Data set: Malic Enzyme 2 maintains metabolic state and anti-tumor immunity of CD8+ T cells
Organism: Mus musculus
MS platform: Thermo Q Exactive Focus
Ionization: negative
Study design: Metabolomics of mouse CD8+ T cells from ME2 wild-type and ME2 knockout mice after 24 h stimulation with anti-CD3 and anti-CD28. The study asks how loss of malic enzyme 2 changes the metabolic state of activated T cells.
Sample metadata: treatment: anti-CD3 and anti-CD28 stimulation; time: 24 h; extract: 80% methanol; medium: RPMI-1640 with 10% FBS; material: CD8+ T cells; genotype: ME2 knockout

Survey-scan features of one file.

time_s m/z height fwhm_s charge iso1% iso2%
9 94.981 8.9e6 4 - - -
9 119.017 4.8e6 9 - - -
10 94.981 9.3e6 14 - - -
15 76.970 2.2e6 33 - - -
21 94.981 8.4e6 9 - - -
29 94.981 8.2e6 4 - - -
33 94.981 8.3e6 6 - - -
36 94.981 8.2e6 5 - - -
36 119.017 4.4e6 27 - - -
38 94.981 8.2e6 10 - - -
46 94.981 8.0e6 13 - - -
52 119.017 3.9e6 6 - - -
62 94.981 7.4e6 9 - - -
62 119.017 3.7e6 13 - - -
66 94.981 7.3e6 4 1 0 -
69 119.017 3.6e6 6 - - -
70 94.981 7.6e6 12 1 0 -
71 119.017 3.8e6 6 - - -
76 119.017 3.9e6 5 - - -
84 94.981 7.7e6 15 - - -
84 119.017 3.6e6 8 - - -
94 94.981 6.8e6 10 1 0 -
96 119.017 3.4e6 15 - - -
99 94.981 6.8e6 7 - - -
100 119.017 3.4e6 5 - - -
108 146.966 2.7e6 49 - - -
111 119.017 3.5e6 11 - - -
114 119.017 3.2e6 8 - - -
115 94.981 6.6e6 26 - - -
117 119.017 3.3e6 12 - - -
121 350.126 2.3e6 38 - - -
122 293.180 3.2e7 5 1 15 4
122 266.148 2.8e6 7 - - -
122 553.286 2.7e6 5 1 29 10
122 473.284 2.5e6 6 1 29 6
123 265.149 3.4e8 6 1 13 5
123 339.201 1.1e7 6 1 19 4
125 325.185 1.6e7 7 1 21 5
126 311.169 2.1e7 6 1 16 4
126 297.154 7.0e6 6 1 17 5
127 119.017 3.4e6 4 1 4 -
129 94.981 6.1e6 3 - - -
130 114.937 8.1e6 16 1 2 45
130 321.175 6.6e6 5 1 18 6
131 119.017 3.1e6 8 - - -
133 94.981 5.7e6 6 - - -
134 126.905 3.2e6 5 - - -
134 116.935 2.8e6 13 1 3 -
135 141.017 3.0e6 6 - - -
135 118.904 2.7e6 5 - - -
136 116.907 2.6e6 6 - - -
138 371.060 2.6e6 5 1 20 4
138 118.904 2.6e6 7 - - -
139 119.017 3.2e6 4 - - -
142 94.981 6.0e6 26 - - -
143 491.343 8.5e6 7 1 30 9
145 331.265 4.7e6 5 1 28 4
145 114.936 3.9e6 5 - - -
147 283.265 1.2e8 6 1 20 2
147 333.229 5.1e6 6 1 15 6
147 303.233 4.0e6 5 1 20 -
148 205.160 2.8e7 5 1 15 1
148 281.249 1.8e7 5 1 18 2
148 119.017 3.1e6 22 - - -
149 157.124 7.3e6 4 1 9 -
149 279.233 7.0e6 5 1 16 -
149 219.176 3.0e6 6 1 18 -
150 543.298 3.0e7 8 1 34 6
150 242.177 2.8e7 5 1 14 1
150 126.905 3.0e6 19 - - -
150 297.048 2.3e6 5 - - -
151 255.234 2.5e8 5 1 17 1
151 374.246 1.3e7 6 1 23 2
151 211.134 3.5e6 5 1 16 -
151 253.218 3.0e6 5 1 17 18
151 337.237 2.3e6 5 1 15 -
154 223.029 1.2e8 4 1 5 9
154 239.060 9.1e7 5 1 6 10
154 224.028 1.9e7 5 1 6 6
154 240.060 1.4e7 5 1 6 6
154 146.966 5.7e6 5 - - -
154 241.218 2.8e6 6 1 15 -
154 227.202 2.1e7 5 1 14 -
156 473.219 1.3e7 5 1 27 5
160 199.171 4.7e6 11 1 16 -
161 114.936 2.4e6 9 - - -
165 223.029 7.4e7 11 - - -
165 126.905 2.3e6 11 - - -
166 129.056 2.8e6 8 1 7 -
167 353.050 1.4e7 11 1 19 4
168 171.139 2.3e6 7 1 10 -
169 119.017 2.8e6 10 - - -
170 114.936 2.4e6 4 - - -
172 157.124 5.3e6 5 1 12 -
173 192.049 3.9e6 4 - - -
173 126.905 2.8e6 8 - - -
173 114.936 2.3e6 37 - - -
176 192.049 2.5e7 4 1 11 5
176 333.092 1.3e7 6 1 19 5
176 289.102 7.3e6 5 1 16 5
176 126.905 2.3e6 6 - - -
177 498.291 7.3e6 4 1 26 -
177 143.108 2.4e6 5 1 10 -
178 121.030 2.3e6 10 1 7 -
180 242.177 1.8e7 5 1 13 -
180 840.578 1.1e7 5 1 48 18
180 307.113 1.1e7 4 1 15 4
180 866.593 6.0e6 5 1 53 -
180 816.578 2.9e6 5 1 47 -
180 864.578 2.7e6 5 1 50 -
182 94.981 7.5e6 23 - - -
182 480.311 6.0e6 5 1 28 4
183 554.348 3.9e6 5 1 26 6
183 119.017 3.9e6 35 - - -
183 582.379 3.3e6 5 1 32 8
183 452.279 2.4e6 5 1 26 -
184 76.970 2.3e6 44 - - -
185 94.981 7.8e6 5 - - -
186 94.981 7.3e6 3 - - -
187 242.177 4.9e6 6 1 16 -
191 94.981 7.8e6 5 - - -
192 141.017 5.7e6 41 - - -
209 92.928 2.7e6 5 - - -
210 192.049 2.9e6 6 1 12 5
211 92.928 3.3e6 3 - - -
211 94.925 2.3e6 7 - - -
211 333.092 2.2e6 6 1 16 5
212 94.981 3.5e6 9 - - -
213 242.177 4.5e6 5 1 15 -
213 307.113 2.9e6 5 1 16 4
214 94.925 3.7e6 3 - - -
220 94.925 5.4e6 6 - - -
220 92.928 8.1e6 10 - - -
224 92.928 6.8e6 6 - - -
230 94.925 4.3e6 12 - - -
238 92.928 5.3e6 6 - - -
242 92.928 5.7e6 7 - - -
266 92.928 4.4e6 5 - - -
271 92.928 4.4e6 6 - - -
285 92.928 4.3e6 4 - - -
285 816.533 4.1e6 13 1 49 27
289 92.928 4.5e6 7 - - -
298 92.928 4.7e6 5 - - -
298 70.946 2.4e6 51 - - -
298 140.976 2.4e6 50 - - -
302 92.928 4.3e6 5 - - -
312 70.946 2.8e6 15 - - -
314 195.976 2.7e6 67 - - -
315 92.928 4.5e6 17 - - -
328 92.928 4.8e6 39 - - -
337 70.946 3.5e6 27 - - -
370 92.928 4.9e6 21 - - -
370 70.946 3.9e6 29 - - -
379 72.943 3.0e6 100 - - -
385 92.928 5.1e6 23 - - -
386 70.946 4.3e6 17 - - -
400 70.946 4.2e6 11 - - -
409 72.943 3.2e6 12 - - -
410 92.928 5.0e6 12 - - -
419 92.928 4.9e6 5 - - -
428 70.946 4.1e6 9 - - -
433 72.943 3.4e6 45 - - -
438 195.977 3.8e6 52 - - -
443 140.976 4.1e6 146 - - -
448 70.946 4.4e6 6 - - -
448 195.977 3.8e6 15 - - -
448 193.979 3.0e6 215 - - -
448 87.973 2.4e6 209 - - -
454 142.973 4.0e6 210 - - -
457 92.928 5.4e6 37 - - -
458 140.976 4.1e6 50 - - -
464 72.943 3.1e6 24 - - -
469 92.928 6.3e6 12 - - -
472 92.928 6.7e6 5 - - -
473 558.335 1.1e7 5 1 28 30
473 508.342 4.8e6 5 1 28 4
473 556.319 3.5e6 5 1 26 28
473 582.379 3.2e6 5 1 27 -
475 530.303 1.6e7 5 1 28 31
475 480.311 1.3e7 5 1 25 4
475 554.348 4.7e6 5 1 27 6
479 92.928 7.4e6 5 - - -
482 92.928 7.1e6 10 - - -
483 94.925 5.1e6 235 - - -
483 70.946 3.4e6 14 - - -
483 89.025 3.4e6 35 - - -
487 70.946 3.1e6 6 - - -
491 70.946 3.3e6 8 - - -
491 72.943 2.5e6 14 - - -
492 89.025 4.7e6 9 - - -
495 89.025 5.2e6 8 - - -
496 92.928 7.5e6 4 - - -
496 94.925 5.2e6 6 - - -
500 92.928 7.4e6 10 - - -
502 89.025 5.8e6 11 - - -
503 182.931 8.4e6 4 1 12 41
508 217.004 2.5e6 43 - - -
514 112.986 2.6e6 15 - - -
515 89.025 7.3e6 17 - - -
524 112.986 2.9e6 12 - - -
